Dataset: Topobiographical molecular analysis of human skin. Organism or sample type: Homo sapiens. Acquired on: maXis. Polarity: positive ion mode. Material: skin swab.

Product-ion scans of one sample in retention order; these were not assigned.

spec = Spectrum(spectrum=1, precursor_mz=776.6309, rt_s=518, ms2=[(227.200,9999),(228.202,1631),(309.278,9018),(310.282,1664),(609.508,426),(759.595,1495),(760.596,1130),(761.602,494),(776.624,4445)])

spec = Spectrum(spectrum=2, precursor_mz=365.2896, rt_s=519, ms2=[(98.984,9999)])

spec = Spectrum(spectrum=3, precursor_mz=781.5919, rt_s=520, ms2=[(227.198,9999),(228.205,6002),(229.208,1637),(283.264,5757),(285.076,1516),(291.211,1516),(309.277,7093),(310.281,5940),(311.293,6670),(317.705,1516),(472.382,1758),(499.321,6002),(500.321,3151),(581.395,3455),(582.402,1516),(694.994,1516),(760.603,1879),(761.592,1697),(768.066,1879),(777.627,1576),(778.638,5818),(779.495,1516)])

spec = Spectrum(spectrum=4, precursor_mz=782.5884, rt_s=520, ms2=[(227.204,270),(283.263,389),(292.295,207),(309.278,437),(311.292,1216),(312.289,215),(330.240,207),(339.321,183),(499.327,660),(500.326,318),(581.409,461),(582.404,246),(639.339,175),(639.420,175),(664.235,175),(768.062,509),(768.575,191),(778.633,215),(779.140,191),(780.550,239),(780.623,199),(782.583,9999)])

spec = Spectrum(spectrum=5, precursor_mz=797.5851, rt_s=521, ms2=[(133.084,4166),(135.119,4166),(171.133,4583),(199.170,9999),(227.200,4793),(228.212,4377),(283.261,7916),(307.257,4583),(309.273,4583),(367.198,6249),(389.188,4583),(395.271,4583),(532.380,4583),(597.400,4377),(601.339,5416),(649.449,4793),(680.417,4793),(750.928,4583),(793.843,4377),(794.633,5210),(794.919,6043),(796.014,4377)])

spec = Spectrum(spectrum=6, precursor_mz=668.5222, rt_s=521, ms2=[(145.093,929),(214.155,892),(227.219,929),(312.303,706),(345.221,520),(347.221,706),(409.243,706),(441.323,706),(583.061,855),(630.473,855),(637.476,892),(667.005,780),(668.516,9999)])

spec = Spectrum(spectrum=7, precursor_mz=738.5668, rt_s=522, ms2=[(97.100,207),(103.042,199),(221.144,190),(227.209,190),(310.281,389),(311.291,199),(321.066,225),(331.238,216),(340.331,173),(372.338,173),(433.307,207),(455.297,207),(465.395,302),(525.275,190),(537.380,259),(574.080,207),(587.380,181),(656.067,181),(684.322,181),(735.618,268),(737.006,199),(738.558,9999)])

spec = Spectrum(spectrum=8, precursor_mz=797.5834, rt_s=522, ms2=[(172.138,551),(198.931,523),(199.174,909),(227.200,1019),(255.237,716),(283.257,964),(309.287,964),(310.279,523),(311.296,964),(311.927,633),(351.259,688),(367.186,579),(424.738,661),(444.357,716),(452.968,716),(597.394,854),(625.425,551),(653.457,799),(728.712,551),(794.628,1295),(795.543,579),(797.575,9999)])

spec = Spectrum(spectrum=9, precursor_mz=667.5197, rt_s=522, ms2=[(124.944,384),(227.204,749),(228.207,911),(239.154,324),(240.233,425),(255.144,384),(273.254,425),(283.260,526),(284.269,304),(307.229,486),(325.266,384),(327.079,405),(384.319,384),(409.238,627),(551.158,384),(615.501,466),(665.414,486),(667.513,9999)])

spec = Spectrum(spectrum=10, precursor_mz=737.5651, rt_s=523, ms2=[(111.118,2265),(124.940,2358),(155.068,2453),(227.200,9999),(228.201,6886),(253.258,2831),(282.320,2265),(309.280,4341),(310.280,6040),(373.906,2358),(424.176,2358),(425.221,2170),(455.297,2641),(460.966,2548),(467.120,2265),(537.377,3113),(538.365,2924),(717.599,3775),(730.172,2170),(734.597,2548),(735.818,2736),(735.899,2548)])

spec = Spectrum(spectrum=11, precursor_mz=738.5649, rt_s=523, ms2=[(122.103,287),(171.026,287),(213.108,287),(227.199,489),(229.209,273),(249.887,302),(254.145,273),(309.278,388),(310.280,431),(327.292,287),(339.325,287),(372.339,316),(465.388,345),(527.330,388),(528.977,287),(538.381,431),(584.372,287),(701.197,302),(731.489,287),(735.878,330),(736.671,330),(738.559,9999)])

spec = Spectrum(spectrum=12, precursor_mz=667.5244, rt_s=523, ms2=[(184.883,4688),(228.206,6874),(229.215,7189),(283.263,9684),(284.270,8122),(285.266,7813),(311.298,6250),(328.094,5935),(345.218,9999),(367.195,5935),(383.137,6250),(389.179,5623),(411.279,6250),(476.808,6874),(496.287,5935),(585.733,6874),(616.612,7498),(633.504,5000),(646.531,5935),(658.294,5935),(665.480,9060),(665.603,6250)])

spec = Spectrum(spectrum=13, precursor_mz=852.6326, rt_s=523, ms2=[(119.096,1567),(162.138,1567),(184.889,1493),(191.181,1418),(195.120,2239),(239.146,1567),(364.289,1418),(409.241,1418),(460.791,1493),(531.825,1418),(549.502,1493),(571.375,1867),(623.418,2613),(673.062,1867),(793.585,1716),(803.974,1791),(828.603,1418),(835.686,1941),(848.683,2388),(850.043,2239),(850.636,1567),(852.620,9999)])

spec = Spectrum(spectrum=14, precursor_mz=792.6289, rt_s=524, ms2=[(109.098,1473),(112.042,690),(171.138,3918),(172.140,2413),(199.169,6298),(227.201,7773),(228.203,878),(255.232,1599),(283.261,1003),(309.280,1817),(350.190,690),(365.249,784),(443.348,690),(507.023,972),(515.397,690),(597.401,909),(625.426,972),(653.453,878),(747.992,690),(771.523,690),(775.590,846),(792.623,9999)])

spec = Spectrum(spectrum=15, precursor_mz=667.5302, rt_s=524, ms2=[(179.096,6217),(184.884,7029),(227.201,5405),(256.234,4324),(283.255,3784),(285.274,6217),(309.279,4055),(311.292,9999),(328.084,4867),(330.276,7029),(333.235,5675),(352.251,5136),(387.283,7029),(420.772,6217),(439.308,5405),(487.333,6487),(607.375,6487),(616.503,5136),(658.993,5948),(665.768,5136)])

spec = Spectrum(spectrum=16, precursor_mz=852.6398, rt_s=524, ms2=[(121.104,5476),(149.042,5476),(195.125,5000),(203.051,6428),(206.894,5238),(227.198,5714),(283.180,5000),(283.258,4523),(307.264,5476),(310.271,5714),(332.850,5000),(336.866,6904),(350.265,4761),(367.196,4523),(447.316,5476),(561.503,5000),(643.395,5000),(691.466,5476),(780.089,4523),(807.994,7142),(843.539,4761),(850.053,9999)])

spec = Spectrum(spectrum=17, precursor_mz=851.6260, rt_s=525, ms2=[(204.155,548),(233.183,603),(239.137,521),(255.238,1014),(256.235,822),(283.173,521),(303.262,657),(307.263,1479),(309.279,630),(310.283,521),(311.295,657),(313.270,575),(367.198,685),(418.215,548),(623.419,740),(784.522,575),(820.942,548),(830.646,685),(847.663,712),(848.654,1041),(848.906,685),(851.621,9999)])

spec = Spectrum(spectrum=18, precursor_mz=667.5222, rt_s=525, ms2=[(107.083,7737),(124.942,7096),(163.082,6451),(199.007,6772),(241.245,6451),(255.246,7420),(309.278,9351),(323.225,6127),(345.228,7096),(353.275,5806),(413.274,7096),(496.257,7096),(540.452,6772),(584.647,6772),(608.415,8385),(615.495,5806),(616.523,6127),(633.517,9999),(634.518,9675),(663.510,6451),(664.502,7420),(665.573,7096)])

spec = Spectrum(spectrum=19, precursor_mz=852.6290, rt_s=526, ms2=[(95.097,781),(121.101,742),(124.935,860),(244.924,820),(249.180,820),(256.232,820),(284.268,820),(311.296,1484),(312.300,781),(322.807,899),(327.212,860),(367.194,742),(409.262,781),(513.937,820),(572.391,1016),(678.090,937),(695.974,820),(728.465,742),(769.018,781),(836.595,977),(843.620,781),(852.625,9999)])

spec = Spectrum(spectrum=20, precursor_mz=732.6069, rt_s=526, ms2=[(227.201,9999),(228.203,1338),(309.279,6796),(310.280,1108),(323.230,657),(367.200,443),(609.501,1074),(715.570,1774),(716.572,946),(732.599,2217)])

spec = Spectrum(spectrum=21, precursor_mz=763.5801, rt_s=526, ms2=[(111.116,767),(115.074,700),(131.064,733),(139.112,700),(227.204,1033),(228.198,733),(256.922,767),(265.258,733),(283.265,1666),(291.262,700),(297.278,700),(309.279,9999),(310.281,1633),(311.296,8232),(312.297,1100),(337.306,867),(389.181,1067),(481.906,733),(523.459,733),(760.636,6699),(761.629,3567),(763.571,6899)])

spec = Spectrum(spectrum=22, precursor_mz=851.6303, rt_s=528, ms2=[(113.065,517),(177.109,672),(196.122,517),(243.116,543),(255.231,594),(265.032,543),(309.273,878),(311.293,1344),(312.292,517),(367.193,517),(380.330,568),(409.248,930),(470.340,517),(541.395,543),(567.302,543),(571.378,672),(585.377,801),(770.059,646),(783.658,543),(807.394,568),(810.215,594),(851.619,9999)])

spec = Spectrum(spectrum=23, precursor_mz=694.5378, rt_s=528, ms2=[(227.201,5151),(248.857,5755),(284.264,6061),(309.280,9999),(328.284,5755),(347.287,7877),(362.893,6363),(367.197,3938),(411.272,6061),(456.792,6363),(690.581,3938),(692.593,6061)])

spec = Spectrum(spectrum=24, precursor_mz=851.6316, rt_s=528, ms2=[(195.127,367),(207.120,367),(227.196,319),(255.234,559),(256.239,559),(257.238,319),(307.262,687),(308.267,319),(311.290,431),(327.276,352),(351.247,367),(389.300,335),(397.705,399),(483.089,335),(571.382,447),(571.415,447),(623.406,415),(847.669,543),(848.605,319),(848.905,319),(849.678,479),(851.624,9999)])

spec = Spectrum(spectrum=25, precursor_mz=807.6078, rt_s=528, ms2=[(131.085,820),(133.089,942),(145.124,942),(195.152,901),(255.234,1025),(291.211,779),(311.290,1968),(325.997,820),(345.220,861),(351.218,861),(371.243,779),(431.318,779),(527.378,779),(536.032,820),(537.294,820),(551.302,779),(551.507,861),(621.414,820),(623.537,942),(804.543,1188),(804.652,1271),(807.596,9999)])

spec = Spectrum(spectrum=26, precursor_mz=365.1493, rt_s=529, ms2=[(98.984,9999),(100.986,482),(107.969,642),(129.990,573),(151.098,413),(155.177,436),(184.889,482),(282.961,459),(320.763,436)])

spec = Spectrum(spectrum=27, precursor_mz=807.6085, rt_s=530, ms2=[(98.982,3335),(109.109,4166),(175.135,4001),(255.239,3335),(256.241,4834),(307.261,9999),(311.294,4834),(314.273,3335),(365.135,3167),(367.205,4334),(418.264,3167),(441.369,3167),(527.364,3833),(554.734,3335),(634.332,3335),(753.843,3833),(772.561,4667),(785.914,3668),(802.566,3500),(803.656,3500),(804.636,4166),(805.669,3500)])

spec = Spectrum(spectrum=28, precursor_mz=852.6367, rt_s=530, ms2=[(133.082,1227),(227.210,1534),(239.153,1412),(255.225,2086),(257.230,920),(283.259,1350),(286.249,1166),(309.277,2823),(327.205,1288),(359.023,981),(367.198,1043),(389.170,1227),(405.146,1288),(429.141,1166),(499.313,1166),(509.322,1288),(571.367,1657),(657.438,798),(792.130,1166),(848.668,859),(852.626,9999)])

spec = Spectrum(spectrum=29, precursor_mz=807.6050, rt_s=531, ms2=[(202.983,5429),(221.144,5429),(227.201,5429),(255.230,9999),(267.855,7141),(283.263,6002),(307.264,6002),(309.284,7428),(311.295,9426),(312.297,5143),(366.284,6569),(489.118,5429),(527.363,8287),(543.057,6855),(623.230,6282),(733.534,5713),(741.211,5429),(757.094,6282),(763.596,6002),(799.578,7714),(804.641,7428),(805.555,4570)])

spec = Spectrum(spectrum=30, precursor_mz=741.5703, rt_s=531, ms2=[(91.052,535),(177.110,936),(191.179,588),(207.209,615),(209.013,695),(247.251,588),(279.258,535),(309.277,4170),(310.287,1177),(311.293,4145),(312.307,722),(331.187,561),(355.246,561),(693.076,588),(724.569,641),(733.527,588),(736.973,695),(737.351,615),(737.553,6708),(738.557,9999),(738.836,561),(739.557,3449)])

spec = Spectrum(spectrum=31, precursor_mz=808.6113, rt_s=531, ms2=[(134.095,4524),(142.077,4524),(221.156,6191),(227.200,3810),(244.840,5000),(255.240,4524),(286.191,7142),(309.278,6906),(329.308,4763),(493.090,5477),(527.360,6428),(528.366,4763),(535.504,5955),(561.483,5000),(579.375,4285),(622.342,4524),(703.811,5000),(759.602,4524),(805.588,5955),(805.635,9999),(805.988,4763),(806.561,7383)])

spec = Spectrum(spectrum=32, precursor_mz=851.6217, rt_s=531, ms2=[(109.107,599),(133.095,688),(255.229,1108),(256.231,1257),(269.250,569),(284.264,599),(285.005,599),(311.295,928),(373.756,599),(417.813,748),(423.235,569),(446.122,569),(596.920,599),(623.414,808),(770.043,599),(802.729,599),(808.024,629),(847.657,688),(848.677,718),(848.934,569),(849.276,718),(851.624,9999)])

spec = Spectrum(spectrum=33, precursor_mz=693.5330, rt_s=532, ms2=[(177.112,352),(222.132,369),(227.199,486),(232.894,319),(261.217,403),(275.213,369),(297.816,386),(312.285,319),(312.320,336),(365.127,302),(409.251,302),(433.804,453),(493.253,369),(545.543,319),(686.008,319),(690.598,352),(691.105,352),(691.165,369),(691.451,336),(691.491,654),(691.742,537),(693.526,9999)])

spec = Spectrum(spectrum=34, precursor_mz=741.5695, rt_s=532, ms2=[(123.122,741),(133.084,808),(161.132,774),(221.126,909),(283.263,2795),(284.304,774),(309.279,7338),(310.285,1650),(311.210,774),(311.295,9999),(312.301,1886),(327.229,943),(443.367,808),(501.316,774),(627.904,842),(718.374,774),(734.546,808),(737.551,4882),(738.020,976),(738.557,6093),(739.493,842),(739.557,2020)])

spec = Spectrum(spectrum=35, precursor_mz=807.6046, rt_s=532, ms2=[(151.105,761),(157.092,761),(195.127,724),(255.229,2065),(256.232,652),(307.257,724),(309.277,652),(312.301,761),(320.229,870),(335.208,688),(367.205,906),(384.775,978),(538.484,797),(547.421,688),(657.519,688),(733.544,797),(743.030,688),(786.616,1305),(787.626,1051),(804.228,833),(804.632,1631),(807.596,9999)])

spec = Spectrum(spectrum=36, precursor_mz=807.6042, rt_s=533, ms2=[(103.075,410),(109.074,474),(154.055,474),(195.124,1357),(232.907,431),(256.233,1078),(283.259,862),(309.277,1315),(311.222,431),(311.292,496),(412.377,582),(523.372,517),(527.378,646),(579.379,539),(594.378,431),(684.785,453),(693.742,517),(714.139,453),(787.612,474),(803.634,646),(804.637,539),(807.595,9999)])

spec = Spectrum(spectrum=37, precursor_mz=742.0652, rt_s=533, ms2=[(95.085,944),(133.087,1330),(155.105,1073),(227.203,2060),(228.210,901),(243.939,944),(283.263,4464),(284.256,2404),(293.176,987),(309.278,7726),(310.284,1846),(311.295,9999),(312.299,2962),(410.236,944),(489.110,1159),(497.041,987),(571.363,987),(650.604,1030),(738.563,3518),(738.837,1116),(739.567,3733),(742.062,7638)])

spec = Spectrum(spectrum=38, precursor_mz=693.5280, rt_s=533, ms2=[(184.892,633),(227.198,1533),(228.203,1400),(265.255,867),(283.182,767),(293.898,633),(309.281,1367),(310.280,600),(340.313,700),(367.196,600),(372.973,700),(525.134,700),(539.750,633),(550.304,666),(612.506,666),(617.444,500),(648.086,800),(673.536,700),(673.581,500),(686.920,800),(691.518,633),(693.525,9999)])

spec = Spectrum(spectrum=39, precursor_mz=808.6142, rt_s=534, ms2=[(115.112,7094),(151.096,9999),(195.122,8060),(197.017,7094),(228.212,6772),(248.867,8060),(254.145,6772),(257.241,7094),(309.276,8711),(312.299,7416),(397.098,6772),(441.185,7094),(527.364,7094),(528.368,9355),(554.608,7742),(567.170,7094),(671.448,7416),(703.452,6772),(716.117,7742),(764.954,6772),(771.163,9029),(805.565,7416)])

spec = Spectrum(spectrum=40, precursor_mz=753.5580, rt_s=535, ms2=[(100.940,353),(133.086,307),(159.100,337),(200.172,353),(216.152,307),(227.199,798),(255.231,613),(283.260,445),(284.272,322),(285.828,322),(314.206,322),(553.372,445),(654.382,491),(663.660,368),(672.030,337),(708.026,368),(730.822,353),(749.586,368),(750.633,353),(751.797,368),(752.024,460),(753.548,9999)])

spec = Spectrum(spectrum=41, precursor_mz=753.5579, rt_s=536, ms2=[(115.061,321),(130.987,321),(171.140,779),(172.149,397),(199.164,534),(227.199,840),(228.206,366),(251.199,366),(255.228,840),(255.929,351),(257.209,351),(310.310,611),(311.293,336),(337.107,412),(365.141,336),(553.375,351),(693.857,412),(749.603,397),(751.548,382),(751.610,534),(751.969,321),(753.549,9999)])

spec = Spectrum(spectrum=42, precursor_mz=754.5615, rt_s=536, ms2=[(95.085,1635),(137.128,888),(151.081,888),(190.166,981),(193.113,888),(227.204,1028),(234.183,981),(243.939,1168),(255.233,2243),(283.260,1028),(284.264,888),(297.289,1122),(307.262,934),(309.278,1262),(312.296,981),(365.128,888),(378.186,934),(448.982,1215),(652.030,888),(705.083,1028),(732.721,934),(754.552,9999)])

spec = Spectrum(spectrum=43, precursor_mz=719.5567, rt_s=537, ms2=[(89.060,981),(119.083,863),(138.103,824),(165.165,824),(177.111,1451),(265.051,863),(283.263,1098),(309.278,7886),(310.284,1922),(311.295,9967),(312.298,2432),(320.329,863),(409.237,981),(615.743,1020),(704.496,942),(712.154,902),(715.974,902),(716.514,2668),(716.594,1255),(716.969,902),(717.462,1451),(719.548,9999)])

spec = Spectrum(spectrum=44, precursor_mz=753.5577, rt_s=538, ms2=[(121.103,306),(177.118,306),(199.168,354),(200.116,370),(213.146,354),(227.196,547),(255.234,789),(256.238,499),(289.254,386),(307.268,386),(327.360,370),(329.237,370),(339.353,386),(427.286,370),(501.390,354),(554.376,338),(609.426,435),(687.608,354),(749.596,419),(750.526,322),(751.618,515),(753.551,9999)])

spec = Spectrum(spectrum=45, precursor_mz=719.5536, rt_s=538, ms2=[(89.061,861),(124.079,901),(135.087,1557),(141.115,942),(227.201,901),(267.264,942),(275.266,820),(283.267,1476),(284.266,901),(285.200,1188),(309.279,5449),(310.280,1434),(311.293,9999),(312.298,4467),(395.808,984),(635.971,1025),(702.515,942),(713.943,861),(716.482,1066),(717.508,1394),(717.805,901),(719.546,9179)])

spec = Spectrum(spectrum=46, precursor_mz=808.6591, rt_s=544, ms2=[(161.115,506),(167.020,422),(227.200,3586),(228.206,654),(235.215,612),(255.230,1498),(283.265,3017),(284.271,1118),(311.284,485),(341.730,443),(384.927,422),(405.174,485),(431.335,422),(473.870,527),(537.458,485),(560.255,422),(596.643,443),(696.808,485),(743.643,464),(789.424,548),(791.612,443),(808.647,9999)])

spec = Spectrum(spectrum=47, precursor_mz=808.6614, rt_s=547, ms2=[(131.092,476),(142.120,414),(173.157,745),(199.166,642),(227.201,3808),(228.207,1387),(255.232,4326),(256.236,456),(283.263,6415),(291.870,580),(300.254,435),(307.268,414),(307.728,476),(309.254,456),(328.764,435),(351.263,559),(457.673,662),(500.233,497),(548.468,414),(791.616,559),(804.342,435),(808.651,9999)])

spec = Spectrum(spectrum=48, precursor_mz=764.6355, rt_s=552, ms2=[(186.121,618),(227.200,4270),(228.199,1180),(255.231,5224),(256.234,2051),(257.244,899),(265.164,618),(283.263,4045),(284.260,1349),(309.273,1349),(311.294,955),(312.295,731),(393.845,590),(575.496,843),(648.389,618),(668.767,674),(674.783,618),(679.286,618),(760.205,618),(760.528,871),(762.575,787),(764.625,9999)])

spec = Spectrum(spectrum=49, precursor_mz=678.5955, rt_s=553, ms2=[(123.118,884),(163.084,884),(184.887,782),(227.199,5815),(255.232,5410),(256.238,816),(275.256,1088),(283.263,1122),(291.279,782),(309.279,2788),(310.286,782),(312.293,816),(366.153,884),(387.322,782),(451.281,782),(587.409,816),(588.064,816),(588.363,816),(661.548,918),(673.191,918),(676.093,952),(678.586,9999)])

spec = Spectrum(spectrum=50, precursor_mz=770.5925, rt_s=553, ms2=[(171.141,1202),(210.193,962),(227.198,962),(256.238,914),(257.237,914),(266.873,962),(283.260,1587),(285.812,1010),(294.143,1058),(300.719,962),(309.277,1635),(310.268,1106),(377.216,914),(462.380,1010),(478.060,962),(715.840,1106),(766.631,2836),(767.621,1394),(767.871,1347),(768.557,1731),(768.858,1250),(770.585,9999)])

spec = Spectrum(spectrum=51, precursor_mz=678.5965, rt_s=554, ms2=[(177.118,640),(227.200,5707),(228.205,1013),(243.173,640),(255.232,4267),(256.235,1120),(257.243,1573),(272.699,613),(307.250,613),(365.133,1067),(369.155,586),(391.174,613),(406.331,773),(415.261,666),(465.343,586),(465.773,666),(588.074,640),(588.730,613),(589.691,613),(649.910,666),(663.455,933),(678.588,9999)])

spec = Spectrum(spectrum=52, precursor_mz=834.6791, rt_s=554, ms2=[(107.080,876),(121.103,730),(143.108,767),(177.116,730),(219.091,693),(227.202,9999),(228.203,1752),(259.155,876),(260.931,839),(309.280,3213),(310.282,1022),(311.295,730),(312.284,657),(326.766,767),(384.756,693),(438.088,803),(537.434,693),(611.523,912),(817.636,693),(819.595,693),(830.889,949),(832.608,730)])

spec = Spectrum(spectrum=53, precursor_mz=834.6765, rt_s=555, ms2=[(93.070,709),(133.084,851),(145.093,851),(171.141,780),(227.201,9184),(228.201,1241),(229.220,886),(247.238,815),(309.278,5424),(309.320,1028),(310.282,2517),(311.286,1135),(622.883,780),(690.771,886),(750.915,745),(769.658,922),(781.812,780),(790.519,780),(798.550,851),(831.508,851),(832.582,1986),(834.665,9999)])

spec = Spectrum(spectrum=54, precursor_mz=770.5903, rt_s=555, ms2=[(123.038,1207),(123.942,1207),(154.060,1437),(170.097,1264),(179.115,1207),(227.196,1149),(229.205,1092),(257.243,1264),(265.249,1264),(283.266,977),(309.283,1035),(310.279,1149),(377.204,977),(424.344,1322),(436.778,1264),(513.354,1035),(538.425,1322),(766.631,2012),(767.555,1092),(767.632,2184),(768.555,1322),(770.579,9999)])

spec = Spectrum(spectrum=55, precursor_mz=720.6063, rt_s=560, ms2=[(124.940,434),(166.086,454),(177.092,454),(195.097,475),(197.015,496),(227.199,3078),(228.202,826),(231.056,496),(255.231,4443),(256.234,702),(261.230,454),(270.707,454),(283.264,4379),(284.265,826),(309.280,558),(310.279,723),(338.244,537),(409.238,496),(473.675,537),(630.093,537),(631.746,454),(720.598,9999)])

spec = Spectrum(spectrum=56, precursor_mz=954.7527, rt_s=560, ms2=[(227.202,2279),(255.232,5014),(256.233,590),(263.193,724),(282.815,509),(283.264,6435),(284.263,536),(284.338,590),(311.297,4772),(312.298,1260),(389.168,509),(743.601,509),(877.080,563),(878.599,509),(903.997,509),(937.712,751),(938.727,670),(939.722,590),(945.420,536),(952.604,536),(953.119,590),(954.743,9999)])

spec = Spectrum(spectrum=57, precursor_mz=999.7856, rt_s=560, ms2=[(135.115,1379),(137.133,1654),(177.106,1448),(189.114,1517),(227.198,6617),(255.232,8137),(256.236,3793),(283.262,5239),(285.277,1448),(286.283,1379),(311.296,5928),(312.297,1585),(371.113,1585),(399.312,1448),(495.805,1517),(563.356,1585),(566.517,1517),(648.390,1448),(762.180,1585),(848.628,1448),(997.747,2206),(999.775,9999)])

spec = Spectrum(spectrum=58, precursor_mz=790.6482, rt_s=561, ms2=[(93.072,623),(105.073,779),(132.983,779),(133.089,716),(177.162,654),(195.122,654),(227.200,7070),(239.153,779),(241.230,592),(255.167,623),(255.233,592),(301.210,810),(309.280,4516),(310.283,2368),(311.287,716),(451.248,592),(471.333,654),(505.713,654),(508.027,654),(643.439,685),(709.457,841),(790.640,9999)])

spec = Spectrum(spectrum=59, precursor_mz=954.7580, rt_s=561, ms2=[(109.101,825),(121.105,721),(227.200,5122),(228.208,1546),(230.984,687),(255.232,8144),(256.240,1272),(283.265,7973),(284.270,2234),(309.273,721),(311.295,5292),(312.299,1272),(313.293,687),(314.306,721),(567.379,721),(854.983,756),(937.709,1787),(938.732,1753),(940.921,653),(950.650,584),(954.746,9999)])

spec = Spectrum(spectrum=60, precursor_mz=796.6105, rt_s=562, ms2=[(89.868,1007),(95.089,709),(107.971,671),(117.098,746),(128.920,709),(164.928,820),(175.138,746),(227.195,746),(257.250,671),(273.163,746),(309.276,1119),(544.889,709),(555.381,709),(690.442,895),(703.844,746),(705.474,932),(707.419,895),(711.979,746),(734.084,746),(793.651,970),(794.882,709),(796.599,9999)])
